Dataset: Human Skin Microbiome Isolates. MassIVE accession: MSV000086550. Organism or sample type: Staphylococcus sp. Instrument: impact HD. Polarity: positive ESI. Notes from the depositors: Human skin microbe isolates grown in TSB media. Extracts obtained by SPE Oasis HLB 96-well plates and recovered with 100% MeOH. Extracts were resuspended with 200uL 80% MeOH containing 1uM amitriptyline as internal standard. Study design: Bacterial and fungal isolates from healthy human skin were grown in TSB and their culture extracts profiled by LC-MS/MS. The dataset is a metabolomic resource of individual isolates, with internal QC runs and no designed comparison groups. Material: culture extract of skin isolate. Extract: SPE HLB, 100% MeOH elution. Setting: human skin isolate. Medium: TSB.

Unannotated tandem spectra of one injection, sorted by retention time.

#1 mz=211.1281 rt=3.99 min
# m/z	Intensity
154.053	999
98.034	898
211.129	812
70.037	794
138.106	714
114.067	351
183.131	251
155.135	186
86.070	180
72.015	109
194.096	83
110.044	79
185.050	77
155.058	69
153.044	68
95.035	65
139.107	64
92.996	61
167.044	58
112.004	55
166.105	54

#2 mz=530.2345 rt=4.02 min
# m/z	Intensity
530.234	999
521.229	265
521.728	234
508.221	106
522.227	96
512.222	95
512.721	82
508.720	78
499.214	71
515.228	70
516.235	69
499.715	58
515.728	53
506.223	41
506.723	39
513.220	39
500.215	38
490.704	38
507.228	33
522.724	32
516.737	32
507.726	32

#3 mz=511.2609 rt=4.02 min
# m/z	Intensity
136.054	999
184.188	863
189.070	166
233.077	147
209.174	140
263.126	140
102.029	134
171.057	132
120.057	128
250.104	109
129.080	105
226.140	104
70.036	104
286.091	104
217.065	102
278.101	100
217.117	100
137.058	99
185.192	97
327.254	90
285.241	88
340.252	88

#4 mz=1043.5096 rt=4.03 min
# m/z	Intensity
1043.508	999
530.235	442
530.736	286
1021.524	96
531.238	83
1004.507	55
1022.529	54
1015.449	40
521.227	40
985.439	37
1003.514	32
1005.502	30
521.729	28
531.738	25
987.480	22
1016.451	22
1040.500	21
1041.001	21
986.495	20
955.429	20
1041.494	19
1023.522	18

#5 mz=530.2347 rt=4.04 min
# m/z	Intensity
530.234	999
521.228	275
521.729	231
512.220	120
508.220	109
522.227	102
508.725	74
512.721	74
515.229	70
499.214	62
516.235	61
499.716	53
513.220	46
515.729	43
507.230	40
503.712	40
490.710	39
516.737	39
136.054	38
509.223	36
506.223	35
506.720	34

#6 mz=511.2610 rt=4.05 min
# m/z	Intensity
136.054	999
184.188	860
263.124	245
233.078	209
70.037	209
129.080	204
226.139	196
217.118	170
120.057	156
84.017	141
244.151	133
155.061	132
285.244	130
189.068	127
171.057	120
185.191	113
209.174	108
115.062	107
250.107	105
116.047	104
169.114	96
183.133	96

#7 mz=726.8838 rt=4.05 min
# m/z	Intensity
307.101	999
120.057	945
420.189	852
86.070	739
147.056	712
130.027	447
545.299	411
360.150	383
376.180	362
129.080	333
392.193	292
421.192	287
431.257	275
308.103	251
658.388	250
243.130	227
248.146	216
342.138	211
459.225	210
546.303	171
279.106	165
121.062	148

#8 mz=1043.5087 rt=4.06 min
# m/z	Intensity
1043.508	999
530.236	165
530.736	165
86.069	66
531.237	38
1021.517	34
189.068	33
226.102	31
1004.511	29
263.122	29
535.246	27
360.184	27
1022.528	27
127.065	26
120.057	24
229.140	21
521.725	21
171.059	21
155.063	20
70.037	20
441.305	19
169.117	18

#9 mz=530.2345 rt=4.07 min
# m/z	Intensity
530.233	999
521.230	271
521.728	271
129.080	147
70.037	139
513.226	130
120.058	122
198.206	112
171.059	109
86.069	106
155.061	102
512.713	100
516.240	99
263.128	96
499.211	95
515.231	93
508.226	89
522.227	86
110.046	84
136.053	76
218.138	76
526.234	76

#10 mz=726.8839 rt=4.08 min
# m/z	Intensity
120.057	999
129.080	861
86.070	860
420.189	845
360.150	807
147.055	724
307.100	653
130.028	614
545.302	524
342.141	434
155.061	400
189.069	386
248.148	373
459.223	329
263.125	296
243.130	287
171.059	282
182.098	260
376.178	240
332.155	232
251.130	228
658.389	227

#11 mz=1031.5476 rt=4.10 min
# m/z	Intensity
1031.542	999
1014.523	935
997.495	490
996.516	335
1015.526	308
998.499	251
1013.545	221
995.521	217
227.089	202
1016.525	178
155.057	157
171.058	157
979.483	141
754.444	131
862.482	131
184.188	128
314.122	126
279.084	121
718.418	120
999.497	117
473.273	116
199.094	109

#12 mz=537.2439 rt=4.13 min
# m/z	Intensity
537.242	999
528.237	258
528.738	224
515.231	119
529.237	100
519.728	82
519.233	81
522.237	75
523.245	71
515.734	67
506.722	66
506.223	57
263.127	53
198.205	52
497.219	46
458.724	44
522.739	43
513.231	42
516.232	40
497.718	39
520.230	38
523.744	34

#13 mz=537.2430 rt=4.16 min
# m/z	Intensity
537.241	999
528.237	276
528.736	220
529.236	112
515.230	112
522.236	91
519.233	76
506.227	73
519.728	71
515.731	69
523.243	64
263.126	57
506.724	47
522.740	44
500.220	44
523.746	43
520.227	41
513.731	40
513.232	37
458.720	36
497.719	36
136.054	36

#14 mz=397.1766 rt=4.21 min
# m/z	Intensity
397.177	999
176.089	105
146.074	52
133.042	45
311.136	35
192.085	29
120.057	21
110.048	15
129.081	13
148.093	13
136.055	13
132.059	12
197.171	10
177.094	9
395.220	8
84.053	7
184.096	7
70.034	7
105.042	7
202.107	7
125.040	7
155.060	7

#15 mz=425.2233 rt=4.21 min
# m/z	Intensity
425.224	999
259.081	101
130.980	99
148.992	63
407.212	57
129.078	25
260.083	24
167.002	23
408.215	18
149.036	16
259.115	16
393.967	16
217.106	16
245.101	16
98.950	15
110.047	15
389.206	14
112.967	14
155.065	14
163.053	13
246.109	13
351.144	12

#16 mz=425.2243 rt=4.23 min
# m/z	Intensity
425.224	999
259.080	138
130.979	109
407.213	60
148.991	46
167.004	32
260.085	21
245.098	19
110.048	17
112.967	16
129.080	16
70.036	16
98.950	15
408.215	15
217.105	14
331.946	13
313.167	12
120.057	12
246.106	12
143.061	12
393.963	12
389.207	11

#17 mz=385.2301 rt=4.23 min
# m/z	Intensity
129.047	999
131.063	919
117.046	910
155.065	746
157.081	648
167.066	639
169.081	630
143.064	413
207.101	363
91.027	346
179.068	322
159.061	299
213.149	287
145.080	280
181.083	270
195.099	260
171.097	259
197.115	251
159.097	242
227.163	241
105.045	227
145.045	224

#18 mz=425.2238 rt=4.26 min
# m/z	Intensity
425.224	999
130.979	682
148.991	406
351.143	295
333.131	191
259.080	183
110.047	125
167.005	110
393.961	106
315.120	102
112.966	102
98.949	100
84.053	98
415.968	75
369.152	75
407.213	75
129.082	66
373.961	65
116.046	65
289.932	62
413.969	62
331.941	58

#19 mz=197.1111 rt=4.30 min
# m/z	Intensity
154.053	999
70.036	600
98.034	467
197.112	354
98.949	312
124.089	305
169.115	192
155.060	121
141.117	120
153.046	120
180.083	118
116.964	116
112.002	106
137.050	93
124.996	90
72.052	78
134.974	70
136.997	70
84.059	68
121.052	64
167.066	62
100.051	60

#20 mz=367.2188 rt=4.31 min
# m/z	Intensity
155.065	999
193.083	889
131.063	879
129.047	754
105.045	714
181.083	628
169.083	620
167.066	618
221.081	613
154.057	600
141.048	511
195.099	510
117.046	508
143.064	477
145.080	466
91.028	420
157.081	417
179.067	370
133.043	349
153.049	341
178.059	329
209.115	324

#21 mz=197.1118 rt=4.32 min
# m/z	Intensity
154.054	999
98.035	558
197.112	375
70.036	360
124.089	306
169.114	233
98.949	231
153.046	185
141.117	182
116.961	141
72.053	112
137.050	102
112.004	88
136.996	82
124.996	75
148.993	70
126.057	67
149.085	66
155.060	65
106.983	59
97.015	50
92.994	49

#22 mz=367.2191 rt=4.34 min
# m/z	Intensity
155.065	999
105.045	769
131.063	678
181.083	669
167.066	619
117.046	568
129.046	568
169.081	543
143.064	528
91.028	523
133.043	460
183.098	456
154.057	440
157.081	421
193.084	418
145.079	416
209.115	383
221.082	382
141.048	375
179.068	374
173.113	333
93.043	333

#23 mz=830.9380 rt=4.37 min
# m/z	Intensity
417.138	999
333.183	633
231.065	580
530.225	537
302.106	449
643.312	267
129.080	236
418.142	198
399.126	193
188.053	166
531.228	162
502.229	155
717.394	141
334.186	134
258.096	126
644.315	94
205.080	90
286.128	88
587.303	82
419.141	80
718.398	77
228.156	75

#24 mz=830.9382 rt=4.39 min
# m/z	Intensity
417.138	999
333.183	676
231.066	633
530.225	571
302.107	502
643.312	324
399.127	233
129.079	224
418.141	215
258.096	189
531.229	179
717.396	170
188.053	156
502.228	125
205.080	118
334.186	115
274.112	105
228.156	105
432.256	104
286.130	90
644.316	90
303.111	86

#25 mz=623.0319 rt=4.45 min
# m/z	Intensity
540.004	999
623.031	899
477.985	396
558.015	342
393.964	264
475.990	231
455.982	226
413.971	155
331.945	147
415.966	140
351.952	103
541.007	96
289.932	86
457.979	71
290.916	54
287.937	54
353.947	53
329.948	49
373.957	47
291.927	47
395.960	46
269.925	46

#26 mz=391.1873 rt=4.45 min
# m/z	Intensity
391.187	999
374.183	954
359.159	510
211.063	321
375.187	219
335.121	213
360.163	142
318.120	130
376.188	83
154.996	69
227.059	62
195.028	46
336.122	42
195.066	40
212.067	37
167.035	34
152.982	34
181.050	29

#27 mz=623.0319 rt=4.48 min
# m/z	Intensity
540.004	999
623.032	866
477.986	387
558.015	339
475.990	226
393.965	225
455.983	201
415.967	146
413.972	145
331.945	126
541.006	89
351.951	88
289.932	72
457.980	68
395.961	51
353.947	47
291.927	47
290.916	45
269.924	44
333.942	41
329.949	39
125.968	38

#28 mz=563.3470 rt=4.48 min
# m/z	Intensity
182.098	999
251.130	618
223.132	511
209.115	365
561.343	274
145.081	257
432.249	254
143.065	251
181.084	234
234.098	230
157.082	225
183.100	209
252.131	183
131.063	183
195.099	182
171.098	174
197.114	171
449.274	157
263.125	145
169.085	143
164.086	142
167.066	131

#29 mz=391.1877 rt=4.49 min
# m/z	Intensity
391.189	999
374.185	917
359.159	550
211.063	431
335.121	286
375.186	258
360.161	168
318.116	157
336.123	130
376.186	106
389.218	101
212.066	79
154.996	75
126.999	75
70.036	61
195.030	59
120.057	58
303.094	52
210.055	51
129.078	50
110.047	48
148.991	48

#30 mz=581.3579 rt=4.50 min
# m/z	Intensity
182.099	999
251.129	380
223.133	322
209.116	262
136.090	222
183.101	186
432.249	167
145.080	164
143.065	141
181.083	140
164.088	136
157.081	126
171.098	124
234.098	121
131.063	109
252.133	99
195.099	99
119.062	96
224.137	95
155.065	93
162.072	86
169.082	84

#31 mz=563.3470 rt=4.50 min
# m/z	Intensity
182.099	999
251.130	618
223.133	539
145.080	406
209.116	345
136.091	313
432.249	292
143.064	274
183.101	247
157.081	246
563.354	235
561.336	222
181.083	218
195.098	209
252.131	194
234.098	177
171.098	176
129.079	164
209.081	162
155.065	157
131.062	157
162.071	154

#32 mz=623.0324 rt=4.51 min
# m/z	Intensity
540.004	999
623.031	880
477.986	368
558.015	325
393.964	240
475.990	238
455.982	211
413.971	150
415.967	139
331.945	126
541.006	87
351.953	87
289.932	70
457.979	67
290.916	52
373.957	49
269.924	46
395.958	46
291.928	46
353.947	44
329.949	41
287.938	40

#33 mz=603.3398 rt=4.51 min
# m/z	Intensity
603.339	999
380.213	762
511.275	334
288.145	250
381.215	237
330.160	156
382.225	124
204.084	121
585.327	117
422.220	113
512.275	103
182.100	89
378.236	72
129.079	60
586.332	55
70.036	55
346.124	52
143.062	51
396.173	50
414.189	41
171.058	41
383.233	36

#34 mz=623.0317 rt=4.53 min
# m/z	Intensity
540.004	999
623.031	795
477.985	371
558.014	326
393.965	241
475.990	238
455.983	202
331.944	143
415.966	143
413.971	141
351.952	104
541.007	99
289.932	81
457.978	68
353.947	50
290.916	49
269.924	46
373.957	46
287.936	45
311.937	45
329.948	44
333.941	42

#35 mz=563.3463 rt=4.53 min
# m/z	Intensity
182.099	999
251.129	365
209.116	353
223.132	322
561.336	315
432.244	295
155.064	268
145.081	268
183.103	265
234.098	259
169.083	238
119.062	236
143.064	233
563.354	232
211.131	223
171.097	222
157.081	219
253.144	187
70.036	184
136.090	178
286.130	161
164.088	160

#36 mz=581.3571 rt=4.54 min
# m/z	Intensity
182.099	999
437.188	374
253.145	358
251.129	241
223.133	226
183.101	210
209.116	205
225.149	189
136.090	179
157.082	155
211.132	155
119.062	149
145.079	143
164.087	134
235.133	118
234.097	110
432.248	108
143.064	105
169.082	104
171.097	89
181.081	86
195.100	82

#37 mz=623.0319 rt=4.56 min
# m/z	Intensity
540.004	999
623.031	955
477.986	357
558.015	337
393.964	229
475.989	211
455.982	197
413.971	150
415.966	133
331.944	122
541.007	95
351.952	86
289.932	68
457.978	65
395.960	46
373.955	46
287.936	44
269.926	41
353.947	40
329.950	40
291.928	40

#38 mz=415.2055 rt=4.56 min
# m/z	Intensity
119.062	999
135.058	129
120.065	127
107.061	127
91.027	60
133.042	34

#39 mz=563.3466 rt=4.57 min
# m/z	Intensity
182.099	999
251.130	386
253.144	381
561.336	372
563.351	337
223.134	310
183.099	307
209.115	307
225.149	304
145.079	290
143.064	274
157.081	240
286.129	233
234.096	225
70.036	220
119.061	219
432.248	212
171.061	208
129.080	207
195.099	203
155.064	202
159.098	194

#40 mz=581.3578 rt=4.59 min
# m/z	Intensity
182.099	999
223.133	357
251.130	289
209.117	182
136.090	163
432.246	152
183.102	147
375.192	140
145.081	137
157.081	122
252.131	119
143.064	118
164.087	104
147.096	97
181.082	82
171.099	80
105.045	71
199.130	70
210.119	67
433.251	66
131.064	64
195.100	63

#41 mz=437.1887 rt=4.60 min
# m/z	Intensity
397.174	999
415.185	239
398.177	212
437.189	133
375.192	90
416.188	63
358.187	37
399.175	35
421.182	32

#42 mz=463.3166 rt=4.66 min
# m/z	Intensity
145.080	999
171.098	716
185.115	695
159.097	631
183.098	606
197.116	534
119.063	531
143.064	509
147.096	490
93.043	472
131.063	469
105.045	461
133.079	445
157.081	409
107.060	390
199.131	383
95.059	373
121.079	362
187.130	353
195.099	339
173.113	332
169.082	327

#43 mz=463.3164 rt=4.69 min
# m/z	Intensity
145.080	999
183.099	680
131.063	644
159.096	597
171.098	585
133.079	531
143.064	527
169.082	514
105.046	512
185.116	495
119.062	491
199.132	472
197.115	457
107.061	422
93.043	391
209.116	377
307.230	367
195.101	360
95.059	357
157.082	337
173.111	328
91.027	327

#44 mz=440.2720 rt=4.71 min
# m/z	Intensity
299.247	999
437.187	240
438.192	193
300.248	175
268.251	164
70.036	127
110.046	114
229.138	104
120.059	76
84.053	75
183.131	68
111.094	66
326.195	65
149.113	52
211.130	51
84.018	48
130.978	48
130.083	43
161.117	42
95.061	41
109.077	41
136.051	40

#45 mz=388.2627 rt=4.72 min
# m/z	Intensity
130.028	999
148.039	772
84.018	329
102.030	237
204.122	150
93.044	102
111.095	84
123.094	79
149.113	73
130.979	66
297.162	66
373.217	66
83.060	65
135.097	62
156.016	57
110.047	51
95.059	51
107.058	48
315.173	45
85.019	45
115.062	43
121.077	43

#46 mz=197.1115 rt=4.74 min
# m/z	Intensity
105.008	999
154.053	747
91.028	527
70.036	500
119.026	487
98.035	424
124.089	369
98.950	368
197.112	318
169.114	304
77.010	277
72.052	247
153.047	177
116.962	131
95.022	118
134.976	96
170.115	93
141.120	80
155.057	79
100.052	72
137.051	72
109.038	64

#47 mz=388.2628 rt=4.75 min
# m/z	Intensity
130.028	999
148.040	469
84.017	412
102.030	261
148.992	183
131.030	113
218.139	80
167.005	64
149.042	62
176.986	59
195.001	49
135.094	47
109.075	46
130.979	44
149.111	43
205.178	43
303.119	43
97.074	42
84.054	41
107.062	40
133.042	39
129.082	38

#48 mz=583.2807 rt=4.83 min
# m/z	Intensity
485.298	999
486.303	424
169.114	112
70.037	111
263.123	96
226.141	94
487.303	85
441.311	83
155.064	81
558.010	80
127.063	76
120.057	74
129.079	70
110.046	68
171.058	58
84.054	55
442.315	55
483.276	54
102.030	42
423.300	42
437.184	42
467.282	41

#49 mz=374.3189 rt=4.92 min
# m/z	Intensity
255.218	999
130.979	317
256.221	195
148.992	141
358.184	88
223.037	84
247.921	69
167.005	64
110.042	55
100.967	53
331.948	49
343.160	48
351.963	44

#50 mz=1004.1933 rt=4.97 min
# m/z	Intensity
344.147	999
212.087	246
327.122	189
247.090	116
1004.193	111
345.147	102
169.000	98
120.057	67
328.122	59
644.267	49
310.088	42
509.158	42
133.038	38
346.154	38
743.335	36
769.241	33

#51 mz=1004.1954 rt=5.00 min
# m/z	Intensity
344.147	999
1004.199	172
327.120	164
345.152	154
212.086	116
644.259	71
328.125	53
213.071	51
326.131	45
247.088	43
150.987	41
120.056	38
299.122	32
999.785	31
1000.572	31

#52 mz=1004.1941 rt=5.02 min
# m/z	Intensity
344.148	999
212.087	185
327.120	173
1004.191	101
345.149	86
247.092	81
644.263	77
362.091	73
326.138	52
608.234	35
509.164	35
743.337	32
148.997	31

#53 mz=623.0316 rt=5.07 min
# m/z	Intensity
540.004	999
623.031	835
477.985	403
558.015	327
393.964	240
455.981	229
475.990	229
413.971	163
415.967	150
331.945	142
351.952	103
541.006	103
289.931	83
457.979	63
291.928	54
269.923	54
287.936	51
329.949	51
290.916	49
353.947	48
478.983	44
395.960	43

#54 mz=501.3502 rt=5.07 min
# m/z	Intensity
102.030	999
240.218	456
84.017	400
342.255	224
283.251	171
132.079	141
475.201	127
197.110	125
437.181	109
86.070	92
284.256	92
130.026	84
148.989	83
136.054	73
120.058	69
155.066	69
70.036	67
419.180	67
205.177	61
85.020	60
324.248	60
103.034	51

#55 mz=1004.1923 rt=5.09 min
# m/z	Intensity
344.148	999
327.121	241
212.088	213
345.150	175
1004.197	160
129.080	78
509.164	59
344.090	57
247.090	56
326.139	52
230.063	50
644.268	49
523.333	47
530.217	45
230.102	45
120.057	44
481.174	43
346.162	37
168.998	35
184.097	35
229.061	34
115.063	34

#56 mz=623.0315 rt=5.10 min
# m/z	Intensity
540.004	999
623.031	839
477.985	382
558.014	345
393.964	245
475.989	244
455.983	200
413.971	156
331.945	137
415.966	131
351.952	106
541.008	82
289.931	76
457.977	75
291.927	51
353.948	50
287.936	49
373.958	49
269.923	48
290.916	46
311.938	42
125.969	42

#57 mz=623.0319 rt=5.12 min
# m/z	Intensity
540.004	999
623.031	843
477.986	410
558.015	322
393.964	235
475.990	230
455.983	193
413.971	159
331.945	151
415.967	141
541.006	98
351.952	97
289.932	81
457.979	68
290.916	53
269.924	51
291.928	48
373.958	44
353.949	42
125.969	41
287.936	41
329.950	41

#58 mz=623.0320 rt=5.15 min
# m/z	Intensity
540.004	999
623.031	824
477.985	427
558.015	327
393.964	258
475.990	242
455.982	218
415.966	154
413.971	153
331.944	148
351.951	94
289.933	84
541.006	84
353.947	60
457.979	57
333.940	55
373.957	51
269.925	51
329.949	48
290.915	48
395.959	46
287.936	45

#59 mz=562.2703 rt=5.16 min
# m/z	Intensity
283.250	999
284.255	202
148.991	116
129.080	83
70.036	79
482.306	69
136.054	68
399.218	67
120.058	65
264.136	64
171.056	59
245.107	59
318.172	57
399.712	55
155.061	54
489.222	51
263.126	49
143.062	48
167.067	47
244.078	43
490.225	43

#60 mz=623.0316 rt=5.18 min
# m/z	Intensity
540.004	999
623.031	831
477.986	382
558.015	331
393.965	252
475.990	220
455.982	197
413.971	149
415.967	145
331.946	139
541.007	81
351.952	75
457.978	73
289.932	70
287.937	52
353.948	52
290.917	50
269.925	49
373.955	46
395.961	45
329.949	45
291.928	44
